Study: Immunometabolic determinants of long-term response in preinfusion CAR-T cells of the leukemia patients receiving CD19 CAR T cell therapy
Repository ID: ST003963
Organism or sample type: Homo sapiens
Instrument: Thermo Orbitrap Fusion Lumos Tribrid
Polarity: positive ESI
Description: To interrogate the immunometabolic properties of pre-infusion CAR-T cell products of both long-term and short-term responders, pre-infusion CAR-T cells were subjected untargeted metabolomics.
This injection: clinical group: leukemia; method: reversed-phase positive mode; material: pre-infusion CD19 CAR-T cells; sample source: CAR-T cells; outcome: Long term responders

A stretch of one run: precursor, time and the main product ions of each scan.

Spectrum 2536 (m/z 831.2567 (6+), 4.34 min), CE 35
strong (>30%): 831.2573
medium (5-30%): 828.0900 240.1345 226.1189
weak (<5%): 936.4832 922.0768 828.2563 827.9212 827.7491 823.9202 823.7545 823.4263 813.5791 802.4089 802.1605 778.3914 778.1498 777.8985 774.1451 773.8909 619.3062 244.1292

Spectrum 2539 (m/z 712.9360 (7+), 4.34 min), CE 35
strong (>30%): 831.4088 830.9140 813.7503 813.5838 813.4153 712.9364 710.0782 709.9344 709.7913 665.1482 664.9467 664.5456 659.1479
medium (5-30%): 831.9081 830.6821 813.9182 813.2497 778.3949 709.6492 664.7461 659.3486 658.9484

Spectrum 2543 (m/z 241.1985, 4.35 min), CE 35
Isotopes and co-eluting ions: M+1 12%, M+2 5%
strong (>30%): 241.1985 93.0365 75.0259
medium (5-30%): 213.1665 115.0574
weak (<5%): 176.9814 95.9227 95.0854 95.0159 81.0698 77.0417

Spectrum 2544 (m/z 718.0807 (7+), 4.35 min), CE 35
strong (>30%): 718.0818
medium (5-30%): 831.9087 831.4067 830.9078 820.5898 820.4194 820.0858 819.9188 715.9368 715.6525 715.5073 672.9537 672.7518 667.3528 667.1512 178.2884
weak (<5%): 820.2579 788.4051 787.8997 778.3935 673.1511 178.2787

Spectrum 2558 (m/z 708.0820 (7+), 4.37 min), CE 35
strong (>30%): 888.4667 887.9659 708.0858
medium (5-30%): 1105.5551 967.5236 902.3589 888.9683 811.0457 807.2509 789.3124 788.8296 788.6293 788.4261 788.2285 774.4221 774.2197 774.0195 706.2289 569.2582 244.1297 226.1189 178.2876

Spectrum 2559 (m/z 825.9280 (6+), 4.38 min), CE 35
strong (>30%): 825.9301
medium (5-30%): 1319.6790 1105.5498 1013.5527 985.5356 985.2792 985.0305 967.7706 967.5220 920.2803 920.0817 919.8767 902.3561 888.9691 888.4656 887.9637 823.9287 823.5969 823.2606 719.4061 244.1291 226.1187

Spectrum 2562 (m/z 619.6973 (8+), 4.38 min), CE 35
strong (>30%): 692.6486 692.5055 692.3620 692.2186 692.0750
medium (5-30%): 888.4641 788.6271 788.4255 774.2180 707.2150 707.0485 706.8804 691.9323 676.2066 676.0373 675.8699 657.1898 619.6999 617.8233 617.6968 612.0744 178.2814

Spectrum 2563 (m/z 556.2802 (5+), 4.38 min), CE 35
strong (>30%): 671.3830 670.8821 663.2767 662.7755 621.8484 621.3475 556.2819 552.8782 199.1805 178.2831
medium (5-30%): 958.4943 786.3779 719.8196 719.3187 663.7778 658.5880 656.8876 638.8090 630.3174 589.2465 553.4798 553.0809

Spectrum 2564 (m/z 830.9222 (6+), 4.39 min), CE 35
strong (>30%): 830.9234
medium (5-30%): 178.2817
weak (<5%): 1609.0386 936.4782 935.9707 827.9212 825.9219 823.9202 821.9036 820.0905 818.9161 818.7452 813.5843 778.3960 778.1385 777.8961 554.3562 313.1869 258.1080 226.1188 183.1502 178.2912

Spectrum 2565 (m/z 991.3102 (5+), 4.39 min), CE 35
strong (>30%): 991.3162
weak (<5%): 1319.6838 1150.1022 1149.8525 1149.6002 1134.3428 1133.8522 1105.5548 988.5127 987.9108 987.7125 982.5070 978.5146 978.3165 976.5070 970.3109 888.4656 887.9675 719.4070 244.1299 226.1190 213.0872

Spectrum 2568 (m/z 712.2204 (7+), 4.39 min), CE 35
strong (>30%): 712.2214
medium (5-30%): 831.4082 830.9086 813.9169 813.7505 813.4173 813.2495 813.0828 778.3893 709.9348 709.7908 709.6475 709.5050 665.1487 664.7461 664.5457 664.3458 659.3488 659.1484 658.9478 658.7465 178.2828

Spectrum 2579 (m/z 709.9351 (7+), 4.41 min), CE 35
strong (>30%): 831.4097 830.9086 811.0869 810.9196 810.7530 810.5859 810.4193 707.8019 707.6588 707.5157 707.3726 707.2304 661.7500 661.5497 661.3492 661.1489 656.1515 655.9512 655.7509
medium (5-30%): 831.9113 810.2518 226.1198

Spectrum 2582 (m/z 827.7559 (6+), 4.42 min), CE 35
strong (>30%): 993.5156 936.4843 935.9823 831.9128 831.4118 830.9102 825.4298 825.2636 825.0966 824.9327 819.4406 774.4054 774.1548 773.9033 773.6518 769.6487 544.2106 244.1300 240.1350 226.1193 213.0875 183.1495

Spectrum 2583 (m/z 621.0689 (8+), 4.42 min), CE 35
strong (>30%): 695.2170 695.0741 694.9312 694.7885 619.3196 619.1954 619.0699 618.9446
medium (5-30%): 695.5034 695.3600 694.6461 691.2185 690.9326 690.7886 676.7824 676.6395 661.5495 661.3484 655.9500 655.7500 655.5494 619.4458

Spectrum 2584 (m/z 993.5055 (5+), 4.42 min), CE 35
strong (>30%): 993.5170
weak (<5%): 1660.8214 1148.8503 1148.6000 1148.3485 1101.9164 1101.5833 1005.4551 990.5219 990.3107 990.1141 989.9155 989.7152 972.7089 972.5085 544.2106 344.1290 313.1883 244.1299 240.1350 226.1193 213.0875

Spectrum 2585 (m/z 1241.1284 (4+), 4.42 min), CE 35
strong (>30%): 1242.6356 1241.1372
medium (5-30%): 1661.8112 1660.8090 1531.7917 1531.4568 1531.1230 1530.7878 1465.7778 1237.8828 1237.6356 1237.3876 1237.1360 1102.2449 1101.9109 1101.5765 544.2098 344.1289 244.1300 240.1351 226.1194 213.0876

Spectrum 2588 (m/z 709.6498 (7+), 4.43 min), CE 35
strong (>30%): 831.4099 830.9089 810.9196 810.7527 810.5858 810.4192 709.6531 707.6509 707.5088 707.3660 707.2223 661.3486 655.7501
medium (5-30%): 811.0869 810.2499 773.8998 694.9330 661.7497 661.5493 661.1485 655.9508 226.1192

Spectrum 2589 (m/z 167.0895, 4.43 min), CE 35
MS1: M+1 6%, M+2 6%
strong (>30%): 121.0843
medium (5-30%): 104.0576 84.9597
weak (<5%): 167.0899 132.0525 108.0525 102.9703 94.0732 79.0542

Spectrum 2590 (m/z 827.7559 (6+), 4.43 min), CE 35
strong (>30%): 827.7610
medium (5-30%): 993.5082 936.4797 935.9789 831.4092 830.9067 825.4220 825.2582 824.9276 822.4174 819.4374 773.9003 773.6488 769.3945 244.1301 240.1350 226.1194 213.0875 178.2877
weak (<5%): 1005.4517 819.6880 774.1525

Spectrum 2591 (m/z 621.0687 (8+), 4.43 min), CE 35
strong (>30%): 695.3589 695.2161 695.0728 694.9299 694.7866 619.0684 618.9434
medium (5-30%): 695.5027 694.6440 691.3596 690.9304 690.7868 676.4957 676.3524 661.5479 661.3478 655.9485 655.7480 655.5480 619.4449 619.3185 619.1935

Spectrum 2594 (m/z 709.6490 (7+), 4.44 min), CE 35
strong (>30%): 831.9080 831.4090 830.9075 811.0861 810.9171 810.7512 810.5847 707.9351 707.7925 707.6487 707.5069 661.7476 661.5480 656.3506 656.1500 655.9495 655.7482 178.2859
medium (5-30%): 826.9330 811.2501 661.9468 226.1189

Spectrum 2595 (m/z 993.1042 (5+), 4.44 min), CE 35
strong (>30%): 993.1138
medium (5-30%): 1148.3477 990.1118 989.9093 244.1300 240.1354 226.1194 213.0876 178.2812
weak (<5%): 1660.8163 1148.8528 1148.6028 1101.5795 990.5211 990.3007 989.7068 972.7071 972.5049 830.9125 544.2101 344.1293 313.1883

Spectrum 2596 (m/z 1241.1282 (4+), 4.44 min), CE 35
strong (>30%): 1241.1384
medium (5-30%): 1660.8120 1531.1255 1530.7906 1236.8859 226.1193
weak (<5%): 1661.8121 1531.4590 1530.4525 1525.1194 1524.7883 1465.7816 1465.2799 1351.6904 1237.3873 1237.1345 1101.5773 544.2100 344.1288 244.1298 240.1349 213.0874

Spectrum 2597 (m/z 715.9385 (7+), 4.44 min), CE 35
strong (>30%): 715.9397
medium (5-30%): 831.9089 831.4074 830.9061 817.9218 817.7555 817.5876 817.4214 817.2528 713.7951 713.6526 713.5101 713.3658 713.2231 713.0802 669.9536 669.7526 669.5527 664.1542 663.9526
weak (<5%): 817.0851 663.7521

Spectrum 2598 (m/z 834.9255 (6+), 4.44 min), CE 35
strong (>30%): 834.9308
weak (<5%): 964.4932 936.4815 927.4769 921.4794 836.9391 836.6885 832.6868 832.4319 832.2609 832.0927 831.9231 831.7591 831.4104 830.9105 784.4092 784.1554 313.1877 244.1298 240.1348 226.1191 213.0873

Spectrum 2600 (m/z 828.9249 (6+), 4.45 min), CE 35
strong (>30%): 828.9256 226.1190 178.2846
medium (5-30%): 993.8500 936.4741 831.9078 831.4056 830.9084 826.9322 825.7527 825.2549 820.9241 810.7512 798.4155 774.1475 769.8932 745.8882 344.1282 244.1293 240.1345 213.0876 183.1496

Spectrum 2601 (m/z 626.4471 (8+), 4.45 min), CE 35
strong (>30%): 701.0784 700.9360 700.7923 700.6490 624.4487 624.3229 624.1981 624.0722
medium (5-30%): 701.3649 701.2212 700.5051 698.5051 697.0786 682.6433 682.5010 682.3568 682.2150 669.7548 669.5528 664.1565 663.9558 626.4485

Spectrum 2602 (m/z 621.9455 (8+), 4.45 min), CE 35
strong (>30%): 695.0749 694.9319 619.1954 619.0702
medium (5-30%): 778.3878 695.5044 695.3616 695.2184 694.7886 692.4993 691.0753 690.9330 676.6403 676.4948 676.3537 661.5498 655.9512 655.7507 619.5721 619.4466 619.3201 618.9448

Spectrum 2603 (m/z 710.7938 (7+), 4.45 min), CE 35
strong (>30%): 831.9097 831.4076 811.2521 811.0855 810.9176 810.7495 710.7952 707.6496 661.9492 661.7480 661.5474 656.1495 178.2829
medium (5-30%): 830.9069 810.5818 707.9344 707.7908 695.0734 662.1500 656.3506 655.9512 226.1184

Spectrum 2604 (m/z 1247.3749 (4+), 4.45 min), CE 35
strong (>30%): 1247.3794
medium (5-30%): 226.1191
weak (<5%): 1683.7921 1682.7910 1539.1156 1538.7830 1538.4486 1538.1097 1532.7782 1243.6257 1243.1260 1242.8761 1242.6228 1154.0818 544.2103 415.1654 355.1625 344.1281 244.1298 240.1349 213.0874 209.0922

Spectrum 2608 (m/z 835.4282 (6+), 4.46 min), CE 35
strong (>30%): 835.4296
medium (5-30%): 832.4244 832.2574 832.0895 831.9181 830.9070 784.1557 240.1346 226.1190 178.2880
weak (<5%): 1005.4530 964.4896 832.9324 832.7606 831.7555 831.4087 830.4261 779.8992 244.1299 213.0872 183.1493 178.2781

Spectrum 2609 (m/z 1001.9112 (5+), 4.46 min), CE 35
strong (>30%): 1001.9138
weak (<5%): 1660.8107 1159.0989 1158.8480 1158.6018 1115.5785 1045.5463 1007.5270 998.9136 998.7047 998.5088 998.3065 998.1057 997.9068 980.7043 544.2095 344.1283 313.1869 244.1298 240.1350 226.1190 213.0870

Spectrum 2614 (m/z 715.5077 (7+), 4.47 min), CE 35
strong (>30%): 831.4077 830.9071 817.5874 817.4207 715.5100 713.3671 713.2227
medium (5-30%): 831.9120 817.7544 817.2520 817.0851 784.1524 713.6512 713.5086 713.0801 700.7913 669.9533 669.7521 669.5521 664.1522 663.9524 226.1188

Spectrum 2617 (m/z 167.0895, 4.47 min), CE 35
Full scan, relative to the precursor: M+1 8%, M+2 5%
strong (>30%): 121.0842
medium (5-30%): 104.0576 84.9596
weak (<5%): 167.0897 132.0525 102.9702 94.0732 79.0541

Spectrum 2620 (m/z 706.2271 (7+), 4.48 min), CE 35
strong (>30%): 706.2282
medium (5-30%): 888.4669 887.9658 886.3645 788.6288 788.4283 788.2281
weak (<5%): 1105.5508 888.9687 887.3680 811.0449 788.8292 788.0268 774.4219 774.2209 774.0203 773.3161 757.3210 703.8030 569.2590 244.1302 226.1197

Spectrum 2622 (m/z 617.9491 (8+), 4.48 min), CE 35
strong (>30%): 689.9357 617.9509
medium (5-30%): 888.4667 887.9660 788.4280 788.2275 707.3831 707.2169 707.0493 706.8828 690.3655 690.2222 690.0788 689.7926 689.6495 676.2059 676.0392 675.8718 657.3583 657.1915 657.0242 569.2583

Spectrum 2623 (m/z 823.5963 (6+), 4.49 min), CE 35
strong (>30%): 823.6027
medium (5-30%): 888.4690 887.9672
weak (<5%): 1105.5537 985.5355 985.2864 985.0349 976.5129 967.7770 967.5264 967.2758 917.0847 916.8842 888.9706 887.3702 886.3661 820.9338 820.7643 719.4088 244.1298 226.1194 213.0875

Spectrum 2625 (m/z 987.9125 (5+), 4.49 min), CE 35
strong (>30%): 987.9233
medium (5-30%): 1146.1072 1145.8572 1145.6067 226.1192
weak (<5%): 1774.9346 1319.6917 1146.3580 1145.3569 1105.5580 985.1193 984.9185 984.7196 984.5221 976.5153 967.1136 888.4707 887.9701 719.4103 530.1951 244.1298 213.0874

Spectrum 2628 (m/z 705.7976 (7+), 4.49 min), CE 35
strong (>30%): 888.9682 888.4659 887.9651 887.3664 886.3642 788.8290 788.6279 788.4276 788.2276 774.4213 774.2202 773.3156 705.8014 703.7985 703.6567 569.2581 178.2840
medium (5-30%): 1105.5521 789.0287 774.0203 530.1935 226.1190

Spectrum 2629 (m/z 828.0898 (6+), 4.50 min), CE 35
strong (>30%): 828.0914
weak (<5%): 951.1508 936.4767 935.9749 831.9108 831.4094 830.9072 826.4307 825.7579 825.4215 825.2549 825.0891 824.9229 774.3987 774.1478 773.8987 544.2086 244.1296 240.1346 226.1189 213.0872 178.2838

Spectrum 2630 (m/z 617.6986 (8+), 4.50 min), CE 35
strong (>30%): 788.4277 707.2162 707.0491 706.8818 690.2214 690.0784 689.9352 689.7917 676.0380 675.8704 657.1906 617.7005 569.2578 178.2862
medium (5-30%): 888.4661 887.9640 788.6287 788.2262 774.0199 689.6487 657.3585 657.0236

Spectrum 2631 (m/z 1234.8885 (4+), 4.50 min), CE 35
strong (>30%): 1234.8954
medium (5-30%): 1527.8008 1527.4675
weak (<5%): 1775.9277 1774.9246 1528.1367 1527.1317 1526.8004 1521.7985 1521.4640 1457.1057 1456.7706 1231.1479 1230.8943 1230.6412 1230.3936 1230.1431 719.4074 244.1297 226.1192 213.0873 178.2825

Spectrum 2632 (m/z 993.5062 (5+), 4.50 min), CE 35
strong (>30%): 993.5128
weak (<5%): 1660.8125 1148.8490 1148.3419 1148.0962 1101.9127 1031.8662 990.5154 990.3044 990.1113 989.9108 989.7057 972.9052 972.5085 972.3034 544.2112 344.1286 244.1301 240.1354 226.1195 213.0875 185.0928

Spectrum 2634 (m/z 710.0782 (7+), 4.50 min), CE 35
strong (>30%): 710.0788
medium (5-30%): 831.9090 831.4084 830.9058 826.4326 811.0853 810.9175 810.7505 810.5837 810.4166 810.2501 707.7927 707.6502 707.5063 707.3632 707.2198 661.7475 661.5483 661.3473 656.1486 655.9490 655.7487

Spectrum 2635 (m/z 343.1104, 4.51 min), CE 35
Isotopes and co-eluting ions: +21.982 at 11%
strong (>30%): 343.1104 209.0429 191.0324
medium (5-30%): 227.0536 173.0217 164.0497 146.0392
weak (<5%): 325.1000 144.0236

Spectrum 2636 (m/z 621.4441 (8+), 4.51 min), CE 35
strong (>30%): 695.3610 695.2173 695.0744 694.9314 694.7874 619.4463 619.1953 619.0699
medium (5-30%): 778.8870 695.5034 694.6451 690.9307 690.7876 676.4965 661.5486 656.3540 655.9500 655.7499 621.4469 619.5709 619.3195 618.9452

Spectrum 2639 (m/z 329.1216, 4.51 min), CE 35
strong (>30%): 284.1288 266.1182 239.1355
medium (5-30%): 329.1227 311.1120 248.1075 237.1199 221.1248 213.0646 195.0541 168.0714 166.0557 98.9841
weak (<5%): 219.1092 213.0742 179.0592 174.9923 117.0642 88.0658

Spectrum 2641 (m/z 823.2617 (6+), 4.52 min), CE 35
strong (>30%): 823.2632
medium (5-30%): 1105.5509 985.0290 984.7790 967.7717 967.5223 967.2707 967.0251 916.6782 888.9660 888.4655 887.9639 886.3620 820.9279 820.7583 820.5959 816.2619 592.3126 530.1923 244.1293 226.1188 213.0870

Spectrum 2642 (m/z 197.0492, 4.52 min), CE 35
strong (>30%): 197.0494
medium (5-30%): 179.0391 62.9816
weak (<5%): 161.1326 153.0358 134.0455 109.1010 109.0647 105.0699 99.0442 95.0854 93.0695 85.0284 81.0698 79.0542 76.1021 67.0542

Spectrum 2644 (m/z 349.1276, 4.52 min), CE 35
strong (>30%): 197.0495
medium (5-30%): 329.1219 293.1009 284.1287 266.1182 239.1354 215.0605 170.0671
weak (<5%): 331.1171 311.1113 304.0875 268.1135 195.0542 72.0710

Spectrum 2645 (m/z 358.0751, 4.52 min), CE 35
strong (>30%): 313.0822 295.0719 282.0681 248.0626 224.0077 179.0145 161.0037
medium (5-30%): 358.0752 266.0732 250.0786 242.0181 235.0592 232.0678 230.0522 225.0157 219.0323 217.0166 208.0126 207.0367 176.9988 162.0116 132.0054

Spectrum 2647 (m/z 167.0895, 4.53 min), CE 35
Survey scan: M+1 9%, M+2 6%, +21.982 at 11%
strong (>30%): 121.0842
medium (5-30%): 104.0576 84.9596
weak (<5%): 167.0897 132.0525 94.0732 79.0542

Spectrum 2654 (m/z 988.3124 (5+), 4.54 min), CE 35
strong (>30%): 988.3176
medium (5-30%): 1145.8507 1145.6023 226.1192
weak (<5%): 1146.6046 1146.3531 1146.1030 1141.8523 1141.3502 1105.5560 985.1188 984.9156 984.7139 984.5135 977.5114 976.5093 967.5108 887.9639 719.4070 530.1940 244.1299 213.0875

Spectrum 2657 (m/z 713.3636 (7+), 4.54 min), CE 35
strong (>30%): 831.4066 830.9042 815.0836 814.9160 814.7498 814.5822 814.4149 780.1481 779.8973 713.3639 711.0776 710.9343 710.7916
medium (5-30%): 815.2498 814.2486 780.3989 779.6469 711.3632 711.2207 710.6476 666.3480 660.7477

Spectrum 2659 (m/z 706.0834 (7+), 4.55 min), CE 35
strong (>30%): 706.0849
medium (5-30%): 888.4653 887.9644 886.3638
weak (<5%): 888.9680 887.3655 788.8281 788.6269 788.4265 788.2257 788.0255 774.2193 774.0192 773.3140 703.7989 703.5127 592.3125 569.2573 530.1934 244.1299 226.1187 178.2878

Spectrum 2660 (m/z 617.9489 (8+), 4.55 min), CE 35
strong (>30%): 690.2199 689.9341 617.9489
medium (5-30%): 887.9625 788.4269 774.0183 764.4020 707.3813 707.2156 707.0477 706.8803 706.7120 690.3633 690.0766 689.7899 675.8687 657.1901 657.0226 615.8215 569.2567 226.1189 178.2865

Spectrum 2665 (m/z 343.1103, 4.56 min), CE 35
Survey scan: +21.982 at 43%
strong (>30%): 343.1114 209.0430 191.0324
medium (5-30%): 227.0539 173.0216 164.0496 146.0391
weak (<5%): 325.1009 209.9827 144.0233

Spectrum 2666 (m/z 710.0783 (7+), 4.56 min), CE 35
strong (>30%): 710.0794
medium (5-30%): 831.9079 831.4086 830.9069 811.0848 810.9184 810.7519 810.5836 810.4166 773.8978 707.9357 707.6489 707.5078 707.3661 661.9494 661.7484 661.5477 661.3470 656.1494 655.7491 226.1183 178.2834

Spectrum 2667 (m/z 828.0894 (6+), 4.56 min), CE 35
strong (>30%): 828.0900
medium (5-30%): 226.1187
weak (<5%): 993.5047 950.4805 936.4762 935.9762 888.4592 831.4066 830.9040 825.4189 825.2567 822.9045 818.4225 810.4176 774.1449 773.8982 769.6435 745.3892 313.1882 240.1343 213.0867 178.2830

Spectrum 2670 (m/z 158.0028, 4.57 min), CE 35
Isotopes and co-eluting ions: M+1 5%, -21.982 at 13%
strong (>30%): 125.0026 106.9919 97.0075 78.9969
medium (5-30%): 112.0756 60.9864 59.0676 56.9647
weak (<5%): 143.0733 140.0707 134.9870 130.0652 123.0358 98.0601 97.9913 95.0856 87.0439 84.0443 70.0652 67.0542 63.0022

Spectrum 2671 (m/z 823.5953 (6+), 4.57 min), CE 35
strong (>30%): 823.5970
medium (5-30%): 888.4641 887.9638 178.2853
weak (<5%): 985.2834 985.0300 984.7786 976.5253 967.5227 916.8757 887.3608 886.3640 821.2643 820.9280 820.7676 816.2608 773.3178 719.4067 530.1917 244.1293 226.1188 213.0871

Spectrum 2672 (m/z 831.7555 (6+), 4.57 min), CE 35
strong (>30%): 831.7583
medium (5-30%): 985.5192 958.8198 936.4770 916.3686 909.4705 829.4247 829.0887 825.9286 824.7608 822.4185 814.5870 780.1501 779.6483 775.3965 544.2090 313.1872 244.1304 240.1344 226.1189 213.0872 209.0922

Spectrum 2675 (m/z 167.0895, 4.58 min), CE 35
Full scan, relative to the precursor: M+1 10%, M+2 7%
strong (>30%): 121.0840
medium (5-30%): 104.0575 84.9596
weak (<5%): 167.0897 132.0524 102.9702 94.0731 79.0541 56.9647
